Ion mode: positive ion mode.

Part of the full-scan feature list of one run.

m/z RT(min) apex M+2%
739.460 4.05 4.1e3 -
595.171 4.05 1.2e4 -
585.578 4.05 5.6e3 -
595.962 4.05 5.4e3 -
587.358 4.05 5.3e3 -
585.172 4.05 5.0e3 -
728.442 4.05 4.9e3 -
586.765 4.05 4.3e3 -
739.700 4.05 4.0e3 -
737.959 4.05 4.0e3 -
594.179 4.06 9.5e3 -
595.368 4.06 8.4e3 -
596.160 4.06 7.6e3 -
594.380 4.06 7.0e3 -
593.977 4.06 6.9e3 -
738.213 4.06 6.9e3 -
750.458 4.06 5.2e3 -
596.362 4.06 4.8e3 -
595.572 4.06 4.2e3 -
594.575 4.06 4.0e3 -
603.975 4.06 1.3e4 -
602.984 4.06 1.2e4 -
603.184 4.06 1.0e4 -
603.774 4.06 9.5e3 -
602.782 4.06 7.6e3 -
749.217 4.06 6.7e3 -
604.766 4.06 6.3e3 -
604.373 4.06 5.3e3 -
748.969 4.06 4.7e3 -
750.208 4.06 4.4e3 -
603.385 4.06 4.1e3 -
612.779 4.07 1.5e4 -
611.788 4.07 1.4e4 -
612.982 4.07 1.2e4 -
612.578 4.07 1.1e4 -
611.989 4.07 1.0e4 -
613.774 4.07 9.1e3 -
760.223 4.07 7.8e3 -
761.468 4.07 6.3e3 -
613.181 4.07 6.0e3 -
759.981 4.07 5.0e3 -
621.785 4.07 1.2e4 -
620.796 4.07 1.1e4 -
621.387 4.07 1.1e4 -
611.585 4.07 8.0e3 -
613.972 4.07 7.3e3 -
479.207 4.07 7.0e3 -
613.571 4.07 6.0e3 -
612.190 4.07 5.9e3 -
520.991 4.07 4.6e3 -
621.583 4.08 1.5e4 -
620.598 4.08 1.4e4 -
620.392 4.08 8.0e3 -
622.778 4.08 7.7e3 -
771.229 4.08 7.6e3 -
621.987 4.08 7.2e3 -
622.379 4.08 6.9e3 -
772.727 4.08 5.3e3 -
772.214 4.08 4.2e3 -
520.827 4.08 3.9e3 -
630.390 4.08 1.7e4 -
629.401 4.08 1.6e4 -
630.593 4.08 1.3e4 -
629.599 4.08 1.3e4 -
630.193 4.08 1.1e4 -
629.197 4.08 1.1e4 -
631.383 4.08 9.7e3 -
782.238 4.08 8.1e3 -
630.790 4.08 7.8e3 -
620.991 4.08 7.0e3 -
631.181 4.08 6.9e3 -
629.800 4.08 6.6e3 -
783.479 4.08 6.6e3 -
528.331 4.08 6.6e3 -
528.160 4.08 6.2e3 -
529.159 4.08 6.1e3 -
783.726 4.08 5.5e3 -
781.992 4.08 5.2e3 -
625.992 4.08 4.1e3 -
639.194 4.09 1.8e4 -
638.407 4.09 1.4e4 -
639.396 4.09 1.3e4 -
638.995 4.09 1.2e4 -
640.188 4.09 1.0e4 -
638.004 4.09 9.4e3 -
535.671 4.09 9.2e3 -
640.390 4.09 8.4e3 -
639.596 4.09 8.2e3 -
536.496 4.09 7.5e3 -
793.243 4.09 7.1e3 -
794.735 4.09 6.5e3 -
536.661 4.09 5.9e3 -
535.011 4.09 4.9e3 -
792.998 4.09 4.7e3 -
532.826 4.09 4.5e3 -
629.997 4.09 4.1e3 -
648.001 4.09 1.8e4 -
647.009 4.09 1.7e4 -
648.201 4.09 1.7e4 -
638.203 4.09 1.6e4 -
647.210 4.09 1.3e4 -
648.991 4.09 9.9e3 -
648.401 4.09 8.6e3 -
535.501 4.09 7.6e3 -
542.182 4.09 7.5e3 -
647.413 4.09 7.4e3 -
540.167 4.09 7.0e3 -
542.840 4.09 7.0e3 -
805.242 4.09 5.8e3 -
803.997 4.09 5.1e3 -
640.592 4.09 4.7e3 -
543.340 4.09 4.3e3 -
542.346 4.09 4.1e3 -
643.599 4.09 3.8e3 -
647.800 4.10 1.3e4 -
543.004 4.10 1.2e4 -
657.208 4.10 9.8e3 -
804.252 4.10 8.9e3 -
646.807 4.10 8.7e3 -
816.495 4.10 8.1e3 -
649.194 4.10 8.1e3 -
543.833 4.10 8.0e3 -
549.684 4.10 7.8e3 -
656.217 4.10 7.6e3 -
543.668 4.10 7.0e3 -
815.001 4.10 6.0e3 -
542.019 4.10 5.5e3 -
658.198 4.10 5.5e3 -
546.680 4.10 5.1e3 -
539.999 4.10 4.7e3 -
649.394 4.10 4.5e3 -
656.804 4.10 1.8e4 -
657.003 4.10 1.5e4 -
655.814 4.10 1.5e4 -
550.344 4.10 1.3e4 -
656.014 4.10 1.3e4 -
656.605 4.10 1.3e4 -
551.169 4.10 1.3e4 -
657.799 4.10 1.1e4 -
550.177 4.10 1.1e4 -
815.261 4.10 9.2e3 -
666.014 4.10 9.2e3 -
549.522 4.10 8.1e3 -
551.003 4.10 7.6e3 -
547.505 4.10 5.4e3 -
551.997 4.10 5.3e3 -
547.338 4.10 5.3e3 -
652.408 4.10 5.2e3 -
817.733 4.10 4.1e3 -
551.832 4.10 4.0e3 -
667.788 4.10 3.9e3 -
817.985 4.10 3.9e3 -
665.612 4.11 1.8e4 -
565.025 4.11 1.7e4 -
664.620 4.11 1.7e4 -
664.820 4.11 1.5e4 -
557.682 4.11 1.5e4 -
665.812 4.11 1.5e4 -
558.510 4.11 1.3e4 -
666.604 4.11 1.3e4 -
665.412 4.11 1.2e4 -
827.502 4.11 1.0e4 -
666.806 4.11 1.0e4 -
664.417 4.11 9.3e3 -
826.263 4.11 8.5e3 -
556.856 4.11 8.4e3 -
558.342 4.11 8.4e3 -
826.512 4.11 8.1e3 -
665.020 4.11 8.0e3 -
556.689 4.11 7.9e3 -
562.178 4.11 7.5e3 -
554.673 4.11 7.1e3 -
666.404 4.11 6.8e3 -
816.744 4.11 6.1e3 -
558.845 4.11 5.8e3 -
554.846 4.11 5.8e3 -
827.256 4.11 5.7e3 -
554.022 4.11 5.5e3 -
237.002 4.11 5.4e3 -
555.667 4.11 5.2e3 -
667.587 4.11 4.8e3 -
667.007 4.11 4.7e3 -
661.216 4.11 4.4e3 -
667.387 4.11 4.3e3 -
674.414 4.12 1.8e4 -
674.617 4.12 1.6e4 -
565.851 4.12 1.4e4 -
673.626 4.12 1.4e4 -
564.192 4.12 1.3e4 -
565.676 4.12 1.3e4 -
674.212 4.12 1.2e4 -
674.816 4.12 1.1e4 -
564.850 4.12 1.1e4 -
557.512 4.12 1.0e4 -
673.830 4.12 8.6e3 -
564.029 4.12 8.3e3 -
837.267 4.12 8.2e3 -
673.225 4.12 8.0e3 -
561.528 4.12 6.0e3 -
838.260 4.12 5.5e3 -
